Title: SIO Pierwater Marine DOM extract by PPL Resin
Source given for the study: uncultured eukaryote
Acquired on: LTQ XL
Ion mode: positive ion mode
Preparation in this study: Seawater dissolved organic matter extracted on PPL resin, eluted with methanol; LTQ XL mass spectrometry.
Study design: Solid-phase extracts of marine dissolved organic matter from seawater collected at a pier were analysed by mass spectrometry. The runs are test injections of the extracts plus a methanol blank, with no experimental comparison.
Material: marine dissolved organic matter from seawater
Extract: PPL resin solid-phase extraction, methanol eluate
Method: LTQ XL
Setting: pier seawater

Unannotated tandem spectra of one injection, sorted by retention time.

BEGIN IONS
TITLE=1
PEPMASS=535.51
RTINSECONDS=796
431.284 9
447.364 9
459.396 10
461.398 20
473.436 17
475.284 34
485.324 8
489.367 7
491.436 36
499.354 7
503.324 100
504.318 10
517.320 69
518.408 10
END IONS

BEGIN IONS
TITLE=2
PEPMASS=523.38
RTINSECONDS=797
395.201 7
419.433 7
421.369 9
434.378 17
435.399 14
447.356 10
449.404 22
461.316 13
463.396 32
479.322 30
490.297 8
491.279 100
504.402 19
505.350 63
END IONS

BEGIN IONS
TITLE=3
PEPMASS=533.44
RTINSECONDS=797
405.280 6
429.288 7
445.411 9
457.249 10
459.320 15
471.291 17
473.304 26
489.382 48
497.394 11
501.278 100
502.297 7
503.377 7
515.291 63
516.350 7
END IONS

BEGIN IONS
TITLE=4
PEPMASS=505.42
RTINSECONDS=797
377.254 7
403.248 7
417.372 7
429.371 7
431.327 17
443.271 16
445.266 24
461.433 42
469.278 13
473.302 100
474.373 12
475.284 9
487.289 69
488.292 9
END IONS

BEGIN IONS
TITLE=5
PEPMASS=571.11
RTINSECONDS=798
469.405 11
496.438 22
497.311 27
509.364 13
510.327 23
511.370 37
526.389 22
527.308 34
534.387 14
535.269 12
538.355 96
539.389 100
552.414 82
553.358 71
END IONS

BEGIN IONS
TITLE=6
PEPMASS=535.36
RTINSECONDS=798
407.279 7
431.250 7
447.308 9
459.275 8
461.359 17
473.260 20
475.347 27
491.282 35
499.307 10
502.465 12
503.322 100
507.343 7
516.518 10
517.301 64
END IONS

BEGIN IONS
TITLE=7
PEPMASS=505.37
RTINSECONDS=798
377.294 8
403.350 8
417.279 10
429.194 10
431.219 15
443.382 14
445.228 36
461.343 40
469.376 11
473.270 100
475.373 8
477.299 9
487.275 76
488.335 7
END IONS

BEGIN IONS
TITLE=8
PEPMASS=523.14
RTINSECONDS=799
434.389 28
435.383 13
449.329 18
461.309 15
462.276 12
463.272 30
478.348 15
479.319 32
486.426 13
487.444 10
490.269 62
491.326 100
504.382 73
505.340 65
END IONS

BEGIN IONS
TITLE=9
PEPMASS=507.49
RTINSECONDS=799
379.355 9
403.333 7
419.386 9
431.268 10
433.338 16
443.368 7
445.359 12
447.249 27
463.271 37
471.272 9
475.291 100
476.293 11
489.278 62
490.252 9
END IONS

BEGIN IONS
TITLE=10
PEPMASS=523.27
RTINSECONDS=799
434.424 24
435.334 17
447.271 7
449.385 17
461.363 14
462.524 7
463.350 29
478.423 7
479.400 32
487.319 9
490.295 30
491.277 100
504.417 43
505.297 71
END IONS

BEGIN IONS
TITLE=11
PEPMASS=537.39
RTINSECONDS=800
409.357 8
433.232 7
449.381 7
461.257 6
463.435 13
475.321 16
477.270 27
487.292 7
493.350 26
501.447 9
505.224 100
506.345 9
518.561 11
519.363 57
END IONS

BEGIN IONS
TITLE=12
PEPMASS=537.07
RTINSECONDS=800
449.460 10
461.365 10
463.333 21
474.371 8
475.352 16
476.260 13
477.293 32
492.351 19
493.309 28
501.388 11
504.289 71
505.272 100
518.398 58
519.380 56
END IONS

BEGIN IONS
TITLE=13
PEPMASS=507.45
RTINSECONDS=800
379.326 8
403.304 7
419.438 9
431.280 11
433.277 19
445.288 18
447.261 33
457.302 7
463.338 38
471.238 9
475.241 100
476.316 10
489.281 69
490.410 7
END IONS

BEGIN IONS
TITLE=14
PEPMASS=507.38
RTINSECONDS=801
403.305 8
419.355 10
431.278 6
433.358 17
445.380 12
447.260 25
449.328 5
463.412 26
471.327 6
475.331 100
477.452 5
479.338 5
489.256 54
490.356 6
END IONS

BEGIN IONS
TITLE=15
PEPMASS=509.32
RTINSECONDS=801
363.242 7
405.325 7
421.234 16
435.292 20
447.404 14
449.334 40
459.321 7
463.326 7
465.229 26
473.361 7
477.248 100
479.348 7
490.774 15
491.386 51
END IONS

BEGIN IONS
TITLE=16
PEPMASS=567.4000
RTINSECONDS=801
435.265 12
479.413 9
491.346 11
493.430 18
505.338 12
507.297 32
517.376 10
523.437 34
531.201 14
535.289 100
536.371 23
539.338 9
548.705 23
549.443 64
END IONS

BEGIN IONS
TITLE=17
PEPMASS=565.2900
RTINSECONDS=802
447.405 8
461.283 11
489.347 8
491.407 22
503.469 17
505.342 37
521.328 32
529.270 10
532.672 27
533.354 100
534.295 8
535.319 8
546.631 16
547.343 69
END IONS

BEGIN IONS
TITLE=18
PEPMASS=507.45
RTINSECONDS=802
379.354 7
419.320 11
431.299 11
433.333 15
445.381 18
447.378 28
448.363 6
461.332 7
463.412 31
471.237 11
475.232 100
476.343 11
489.298 60
490.358 8
END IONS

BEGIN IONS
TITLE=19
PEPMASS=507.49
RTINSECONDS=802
379.300 8
419.372 6
431.274 6
433.232 20
443.283 6
445.177 16
447.276 19
463.324 34
464.326 6
471.300 8
475.301 100
476.288 15
489.321 55
490.291 12
END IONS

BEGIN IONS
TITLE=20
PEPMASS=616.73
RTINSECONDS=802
489.378 12
541.388 12
543.437 17
555.366 20
556.418 13
557.377 26
572.376 20
573.396 44
580.541 12
581.388 10
584.392 65
585.374 100
598.499 58
599.440 60
END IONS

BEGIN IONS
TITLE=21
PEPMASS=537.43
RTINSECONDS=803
409.374 8
449.381 7
461.372 6
463.329 14
473.216 6
475.299 14
477.325 21
487.354 8
493.326 25
501.425 9
505.297 100
506.366 12
519.290 56
520.362 13
END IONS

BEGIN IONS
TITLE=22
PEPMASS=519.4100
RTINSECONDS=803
391.267 9
431.342 7
443.333 13
445.363 14
457.304 20
459.293 23
475.382 43
483.319 8
487.224 100
488.345 7
491.364 6
500.701 9
501.346 58
502.297 6
END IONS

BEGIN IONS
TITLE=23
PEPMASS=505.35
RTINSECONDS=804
417.313 11
429.222 8
431.274 14
443.299 17
445.343 28
459.313 9
461.252 38
462.318 9
469.368 8
473.260 100
474.272 17
477.275 8
487.295 69
488.333 16
END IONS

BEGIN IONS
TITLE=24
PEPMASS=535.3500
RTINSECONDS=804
407.379 10
447.422 10
459.342 9
461.263 20
473.445 13
475.291 23
485.139 8
491.303 38
499.312 11
503.351 100
504.323 11
516.489 9
517.325 58
518.326 12
END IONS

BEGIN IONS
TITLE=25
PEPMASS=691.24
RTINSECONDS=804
563.405 10
602.510 11
603.548 9
617.358 10
629.434 13
631.430 16
646.457 16
647.440 27
654.653 11
655.449 11
658.383 56
659.426 100
672.392 39
673.368 61
END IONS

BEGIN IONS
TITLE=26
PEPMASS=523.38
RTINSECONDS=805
391.185 8
419.302 12
435.396 12
447.279 13
449.208 26
461.282 14
463.162 50
479.447 26
487.306 7
491.294 100
492.239 8
495.337 7
505.197 82
506.209 7
END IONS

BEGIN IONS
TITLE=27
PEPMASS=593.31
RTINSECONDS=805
465.364 12
489.343 7
517.293 12
519.407 22
531.353 16
533.443 31
543.385 9
549.452 29
557.222 13
560.607 11
561.294 100
562.380 8
574.752 19
575.363 56
END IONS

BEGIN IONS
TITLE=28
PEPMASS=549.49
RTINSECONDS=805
417.377 7
445.346 7
461.381 12
473.265 9
475.321 20
487.409 13
489.277 32
503.328 7
505.303 37
513.307 8
517.333 100
518.358 7
519.328 11
531.305 69
END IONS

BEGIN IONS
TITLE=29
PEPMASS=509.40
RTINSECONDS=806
363.199 8
407.284 6
421.327 10
433.320 10
435.327 18
447.363 15
449.312 32
459.350 8
465.411 32
473.284 12
477.292 100
478.251 10
479.296 9
491.292 57
END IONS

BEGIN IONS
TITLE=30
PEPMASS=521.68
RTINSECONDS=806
445.199 10
447.273 14
457.222 7
459.321 15
461.283 25
462.337 8
471.266 8
477.261 36
478.377 8
485.283 8
489.304 100
490.301 32
503.277 70
504.363 39
END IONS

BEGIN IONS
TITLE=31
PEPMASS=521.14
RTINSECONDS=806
433.422 11
445.237 9
446.330 8
447.307 18
459.337 17
461.296 26
475.249 8
476.261 17
477.284 32
485.323 10
488.281 60
489.254 100
502.264 44
503.291 78
END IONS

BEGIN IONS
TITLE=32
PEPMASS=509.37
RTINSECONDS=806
405.317 7
421.379 7
433.387 9
435.330 15
447.385 14
449.291 23
450.267 5
463.267 5
465.348 24
473.392 7
477.282 100
478.432 9
479.414 5
491.274 51
END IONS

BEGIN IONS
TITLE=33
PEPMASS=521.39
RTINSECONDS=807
393.311 7
417.316 7
433.292 6
445.396 9
447.281 14
459.260 15
461.390 23
475.316 5
476.846 6
477.448 28
485.316 7
489.272 100
490.311 6
503.303 60
END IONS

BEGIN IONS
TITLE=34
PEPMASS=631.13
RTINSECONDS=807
503.383 12
543.453 9
557.326 11
569.425 13
571.465 16
581.332 6
586.592 13
587.452 27
595.305 15
598.424 30
599.375 100
612.470 25
613.397 62
615.162 7
END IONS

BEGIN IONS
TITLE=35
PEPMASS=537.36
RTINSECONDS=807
391.307 9
409.278 7
433.269 7
449.422 8
461.344 8
463.318 19
475.339 16
477.314 29
493.456 25
501.261 11
504.607 11
505.285 100
518.441 12
519.326 58
END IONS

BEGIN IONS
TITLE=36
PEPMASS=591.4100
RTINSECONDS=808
463.403 8
473.295 8
503.373 8
515.269 15
517.417 23
529.384 19
531.345 35
547.443 35
555.332 12
559.306 100
560.380 11
561.396 9
563.456 8
573.289 70
END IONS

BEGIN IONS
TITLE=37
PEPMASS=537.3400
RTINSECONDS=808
433.356 8
435.320 5
449.395 7
461.329 7
463.190 17
475.286 12
477.361 23
493.372 27
501.354 6
504.346 10
505.308 100
507.351 6
518.708 24
519.385 53
END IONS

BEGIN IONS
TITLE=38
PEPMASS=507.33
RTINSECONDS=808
361.236 5
379.345 5
403.350 5
405.360 5
419.262 9
431.313 8
433.260 17
445.346 11
447.249 26
463.268 34
471.268 6
475.237 100
477.411 6
489.309 56
END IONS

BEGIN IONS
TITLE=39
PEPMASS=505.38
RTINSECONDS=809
377.373 7
417.227 10
429.294 10
431.205 16
443.382 14
445.199 23
447.393 6
461.278 44
469.390 9
473.268 100
474.385 9
475.381 6
487.307 51
488.463 7
END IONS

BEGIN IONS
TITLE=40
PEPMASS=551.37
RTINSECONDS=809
423.231 8
447.315 6
449.399 5
463.376 12
475.281 7
477.274 19
489.294 14
491.302 27
507.397 26
515.303 8
519.294 100
520.375 6
532.784 11
533.396 57
END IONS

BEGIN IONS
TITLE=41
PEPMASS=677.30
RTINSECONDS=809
549.384 9
589.427 8
603.380 15
613.404 7
615.408 13
616.628 7
617.468 14
632.412 10
633.396 30
641.379 13
644.418 42
645.354 100
658.570 32
659.425 50
END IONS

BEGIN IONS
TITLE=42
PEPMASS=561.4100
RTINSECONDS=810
433.434 9
457.392 7
473.282 9
485.393 9
487.371 16
499.452 15
501.387 26
511.361 8
517.315 40
525.209 7
529.318 100
530.262 12
542.718 7
543.327 62
END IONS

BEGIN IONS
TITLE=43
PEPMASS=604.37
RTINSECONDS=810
458.369 12
516.309 11
528.447 13
543.440 12
544.431 17
545.505 20
560.307 46
561.378 26
571.540 15
572.397 100
573.234 50
576.447 18
586.317 90
587.432 54
END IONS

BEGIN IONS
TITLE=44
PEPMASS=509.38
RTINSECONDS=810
405.084 8
421.322 12
433.368 8
435.324 12
436.294 7
447.378 14
449.307 28
465.337 26
473.323 10
477.262 100
478.253 19
481.343 6
491.218 72
492.309 14
END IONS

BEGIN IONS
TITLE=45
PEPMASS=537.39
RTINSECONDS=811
433.361 7
435.382 5
449.384 9
461.331 10
463.413 23
475.448 16
477.274 28
493.291 36
501.405 6
505.229 100
506.379 5
507.383 5
518.660 10
519.358 53
END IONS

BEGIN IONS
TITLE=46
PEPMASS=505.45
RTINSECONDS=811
377.285 12
417.380 9
429.384 9
431.291 17
443.359 18
445.354 28
447.359 9
461.330 46
469.333 9
473.292 100
474.359 10
475.425 8
487.284 64
488.381 8
END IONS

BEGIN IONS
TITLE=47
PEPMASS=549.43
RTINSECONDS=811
421.405 12
461.328 9
473.205 11
475.221 18
487.361 17
489.365 25
499.377 6
505.330 37
513.304 13
517.310 100
518.385 11
519.386 7
531.318 74
532.404 11
END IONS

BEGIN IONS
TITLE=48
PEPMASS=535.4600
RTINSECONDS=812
407.405 6
447.345 9
459.423 11
461.301 15
473.327 19
475.367 22
491.273 37
499.391 10
503.282 100
504.350 10
505.283 6
507.397 6
517.328 58
518.384 9
END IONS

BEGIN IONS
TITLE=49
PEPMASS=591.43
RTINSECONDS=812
459.253 6
463.435 9
487.290 6
503.367 11
515.344 9
517.308 21
529.332 12
531.274 28
547.325 34
555.367 10
559.281 100
561.282 8
573.325 66
574.428 8
END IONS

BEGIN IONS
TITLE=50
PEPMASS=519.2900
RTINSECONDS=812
391.248 7
431.290 7
443.363 8
445.318 22
457.401 23
459.320 30
469.321 9
473.347 8
475.297 50
486.429 30
487.288 100
491.297 7
500.529 25
501.332 67
END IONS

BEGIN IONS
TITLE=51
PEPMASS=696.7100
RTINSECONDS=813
569.455 12
583.582 11
623.419 13
635.432 17
636.397 13
637.437 20
652.507 21
653.490 24
660.431 16
661.351 13
664.483 100
665.432 75
678.447 73
679.458 54
END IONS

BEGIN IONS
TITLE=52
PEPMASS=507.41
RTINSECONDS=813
379.285 9
419.317 10
431.397 9
433.269 15
445.331 16
447.321 29
461.500 6
463.242 35
471.275 7
475.247 100
476.278 11
477.262 6
489.282 64
490.293 8
END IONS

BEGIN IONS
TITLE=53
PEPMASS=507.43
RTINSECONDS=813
379.202 8
403.312 7
419.344 8
431.239 8
433.232 22
445.232 14
447.296 30
461.365 8
463.362 28
471.397 8
475.244 100
476.187 8
489.313 54
490.267 8
END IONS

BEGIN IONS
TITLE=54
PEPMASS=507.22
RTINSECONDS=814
403.218 8
417.402 9
419.276 8
431.306 12
433.365 17
445.297 17
447.313 35
463.352 39
471.088 10
474.463 32
475.278 100
479.376 9
488.343 17
489.276 66
END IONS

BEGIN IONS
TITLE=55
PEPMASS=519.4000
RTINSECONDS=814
391.355 7
415.315 7
431.294 10
443.328 11
445.323 22
457.340 21
459.426 23
475.343 42
483.293 8
487.253 100
488.313 6
491.344 8
501.288 70
502.330 6
END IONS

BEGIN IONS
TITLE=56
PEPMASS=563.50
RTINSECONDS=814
417.297 7
431.307 7
459.377 7
475.266 15
487.226 9
489.322 22
501.239 14
503.342 32
505.455 6
517.426 8
519.334 39
527.187 10
531.300 100
545.288 63
END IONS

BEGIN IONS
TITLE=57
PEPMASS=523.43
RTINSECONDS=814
419.268 7
434.690 11
435.429 11
449.341 16
461.404 15
463.268 28
479.365 28
487.329 10
491.260 100
492.255 8
493.430 8
504.769 12
505.375 58
506.417 10
END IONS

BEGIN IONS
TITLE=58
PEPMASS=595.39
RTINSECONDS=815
449.324 7
467.394 8
493.277 8
507.311 10
519.324 10
521.360 19
533.355 17
535.279 36
551.409 41
559.355 10
563.292 100
565.374 6
576.778 13
577.388 58
END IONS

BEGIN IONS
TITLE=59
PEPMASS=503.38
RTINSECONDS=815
375.287 8
399.376 8
415.294 10
427.381 10
429.352 15
441.296 11
443.303 30
457.259 7
459.260 42
467.371 10
471.225 100
473.316 8
485.245 63
486.362 9
END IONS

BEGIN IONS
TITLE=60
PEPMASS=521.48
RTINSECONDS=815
393.249 8
417.377 5
433.319 7
445.225 6
447.245 13
459.255 15
461.364 20
477.297 30
485.376 11
489.273 100
490.333 12
491.319 5
503.309 56
504.343 9
END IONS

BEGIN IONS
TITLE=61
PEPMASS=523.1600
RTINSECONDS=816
395.319 10
434.397 22
435.306 13
449.327 18
461.359 15
462.384 14
463.328 25
478.464 20
479.348 29
487.284 12
490.300 69
491.298 100
504.393 63
505.290 70
END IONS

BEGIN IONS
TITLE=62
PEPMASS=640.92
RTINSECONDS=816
513.398 11
566.359 11
567.369 16
579.417 14
580.448 18
581.393 29
596.427 19
597.389 31
604.431 11
605.433 17
608.380 94
609.382 100
622.390 64
623.396 75
END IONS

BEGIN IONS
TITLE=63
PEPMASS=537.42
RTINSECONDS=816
419.325 6
449.359 7
461.268 8
463.266 18
475.398 12
477.253 25
493.411 29
501.502 7
505.271 100
506.303 9
507.471 8
518.694 8
519.365 49
520.455 7
END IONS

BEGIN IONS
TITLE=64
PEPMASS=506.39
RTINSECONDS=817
402.310 10
430.361 9
432.303 13
444.355 11
445.354 11
446.401 32
462.194 35
463.257 12
470.312 9
474.251 100
475.243 27
478.400 8
488.271 67
489.293 28
END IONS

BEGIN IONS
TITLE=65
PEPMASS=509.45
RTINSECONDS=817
407.308 6
419.278 6
421.359 9
433.217 8
435.361 18
447.304 15
449.328 33
459.222 7
465.268 27
473.381 14
477.236 100
478.236 17
491.347 68
492.418 10
END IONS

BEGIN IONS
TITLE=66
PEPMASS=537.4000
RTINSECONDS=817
409.321 6
435.280 7
449.410 9
461.318 9
463.414 23
475.257 12
477.379 33
487.131 6
493.215 33
501.430 7
505.246 100
506.193 6
507.516 7
519.202 59
END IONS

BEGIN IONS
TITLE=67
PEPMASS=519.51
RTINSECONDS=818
391.289 8
415.306 7
431.317 8
445.341 14
457.260 15
459.194 23
460.284 6
475.279 41
483.347 13
487.236 100
488.260 12
489.364 6
501.287 61
502.339 12
END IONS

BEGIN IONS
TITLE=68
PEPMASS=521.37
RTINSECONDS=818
391.340 6
393.212 9
417.327 8
419.360 5
433.321 9
445.198 12
447.401 21
459.275 21
461.334 28
477.301 35
485.191 9
489.289 100
502.413 8
503.288 67
END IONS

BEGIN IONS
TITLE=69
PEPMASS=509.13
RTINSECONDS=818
405.324 9
421.263 10
435.360 19
447.343 19
448.338 12
449.288 36
459.340 10
464.458 17
465.355 23
473.278 9
476.467 63
477.315 100
490.463 45
491.319 46
END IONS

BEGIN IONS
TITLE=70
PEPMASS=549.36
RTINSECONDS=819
403.254 5
445.359 6
447.269 5
461.441 9
473.316 11
475.328 17
487.379 19
489.346 29
499.367 5
505.231 34
513.221 7
517.233 100
521.380 8
531.244 65
END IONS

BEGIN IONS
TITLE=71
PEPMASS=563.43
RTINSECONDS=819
417.261 6
435.346 8
461.401 6
475.287 9
487.323 10
489.330 20
501.353 22
503.300 21
519.444 37
527.311 9
531.295 100
532.229 9
545.298 60
546.370 8
END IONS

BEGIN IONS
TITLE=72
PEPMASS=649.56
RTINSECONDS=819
545.360 10
561.340 9
575.300 17
587.424 17
588.596 9
589.444 19
590.463 10
605.407 35
606.466 10
613.332 10
617.346 100
618.394 34
631.310 66
632.391 21
END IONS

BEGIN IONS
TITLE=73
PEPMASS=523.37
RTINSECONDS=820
395.394 5
419.306 6
434.386 12
435.385 13
447.306 6
449.320 10
461.384 9
463.311 23
479.247 26
487.441 10
491.244 100
492.339 10
504.587 18
505.337 49
END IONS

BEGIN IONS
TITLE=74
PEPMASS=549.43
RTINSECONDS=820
461.320 15
473.288 11
475.311 14
476.375 9
487.378 17
489.393 18
505.270 39
506.359 10
513.347 7
517.262 100
518.366 31
521.405 8
531.267 62
532.331 20
END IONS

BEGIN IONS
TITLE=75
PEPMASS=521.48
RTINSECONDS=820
393.315 8
417.289 6
433.389 8
445.370 9
447.291 16
459.326 14
461.285 25
462.306 7
477.298 32
485.244 7
489.305 100
490.313 19
503.314 66
504.361 15
END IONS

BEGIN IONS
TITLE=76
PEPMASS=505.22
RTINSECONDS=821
377.424 7
417.370 11
429.294 10
431.335 17
443.394 20
445.269 32
460.706 7
461.450 39
469.397 8
472.340 18
473.397 100
475.419 8
486.398 12
487.322 62
END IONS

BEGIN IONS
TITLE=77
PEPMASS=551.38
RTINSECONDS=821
405.282 5
423.244 7
447.328 8
463.348 6
475.392 8
477.309 18
489.344 16
491.338 26
507.352 29
515.282 12
519.273 100
520.317 8
533.320 62
534.508 7
END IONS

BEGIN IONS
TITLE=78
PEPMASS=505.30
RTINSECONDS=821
377.283 8
417.388 9
429.145 12
431.299 16
441.242 7
443.251 18
445.314 30
459.259 8
460.675 7
461.376 50
469.281 11
473.260 100
475.313 7
487.246 70
END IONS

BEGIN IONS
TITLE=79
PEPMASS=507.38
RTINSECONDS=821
403.191 9
419.267 10
431.262 9
433.317 18
445.303 13
447.290 28
457.382 6
463.382 28
471.370 8
475.200 100
477.302 6
479.473 6
489.290 55
490.369 7
END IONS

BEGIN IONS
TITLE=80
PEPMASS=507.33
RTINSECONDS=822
379.313 7
403.241 8
419.320 10
431.248 10
433.195 27
445.308 16
447.262 38
449.377 6
463.284 33
471.389 7
474.505 16
475.217 100
488.655 6
489.346 66
END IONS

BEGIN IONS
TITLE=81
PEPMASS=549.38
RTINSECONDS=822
403.262 7
445.397 10
447.348 8
461.323 11
473.378 11
475.272 20
487.239 18
489.303 32
503.350 6
505.313 38
513.399 8
517.239 100
519.376 7
531.311 66
END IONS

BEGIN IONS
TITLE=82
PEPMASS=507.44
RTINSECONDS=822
379.360 6
403.363 6
419.326 12
431.314 9
433.310 19
445.328 18
447.288 25
463.317 32
471.341 7
475.233 100
476.266 9
477.371 8
489.304 65
490.274 8
END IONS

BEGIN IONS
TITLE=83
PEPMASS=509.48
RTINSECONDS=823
405.359 6
407.328 5
421.222 7
433.265 6
435.312 18
447.303 11
449.283 27
450.309 5
465.302 27
473.217 8
477.296 100
478.286 13
491.333 53
492.318 10
END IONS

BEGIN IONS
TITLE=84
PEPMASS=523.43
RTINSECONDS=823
377.342 6
391.245 5
419.264 7
434.384 11
435.413 14
447.264 8
449.300 22
461.280 12
463.311 32
479.340 27
487.284 7
491.279 100
504.510 12
505.301 63
END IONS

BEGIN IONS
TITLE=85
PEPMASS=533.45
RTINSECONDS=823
405.416 8
445.223 8
453.333 7
457.328 11
459.376 15
471.284 14
473.326 23
489.285 39
497.416 10
501.264 100
502.274 13
505.276 6
515.276 72
516.331 13
END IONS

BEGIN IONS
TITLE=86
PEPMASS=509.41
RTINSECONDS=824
381.242 7
407.310 6
421.330 11
433.282 9
435.325 17
447.367 14
449.246 40
465.232 26
473.295 11
477.285 100
478.371 7
479.346 6
491.310 57
492.304 7
END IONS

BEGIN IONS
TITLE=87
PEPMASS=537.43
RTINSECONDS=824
449.451 9
461.374 11
463.316 21
475.224 14
477.339 27
491.348 6
493.274 34
501.495 7
505.267 100
506.335 9
507.413 7
518.612 10
519.363 60
520.433 7
END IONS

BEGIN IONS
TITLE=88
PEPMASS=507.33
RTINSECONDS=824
361.289 5
379.363 6
403.360 5
419.282 10
431.315 8
433.429 14
445.305 14
447.310 22
463.273 35
471.203 7
475.296 100
476.375 5
489.304 62
490.353 6
END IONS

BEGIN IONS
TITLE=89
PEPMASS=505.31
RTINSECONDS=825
377.203 9
401.342 9
417.328 9
429.352 9
431.358 20
443.387 19
445.267 28
455.307 11
461.403 48
469.383 16
473.278 100
475.410 13
477.313 10
487.302 65
END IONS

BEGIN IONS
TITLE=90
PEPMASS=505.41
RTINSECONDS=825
377.265 9
417.332 10
429.308 9
431.301 13
441.132 6
443.342 16
445.295 22
461.306 40
469.332 11
472.272 6
473.268 100
474.296 16
487.226 72
488.330 13
END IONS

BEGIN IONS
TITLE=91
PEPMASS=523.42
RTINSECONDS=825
393.230 6
395.326 7
419.304 11
435.395 11
447.447 10
449.312 29
461.407 12
463.329 38
477.426 6
479.328 28
491.270 100
493.405 6
504.556 14
505.344 54
END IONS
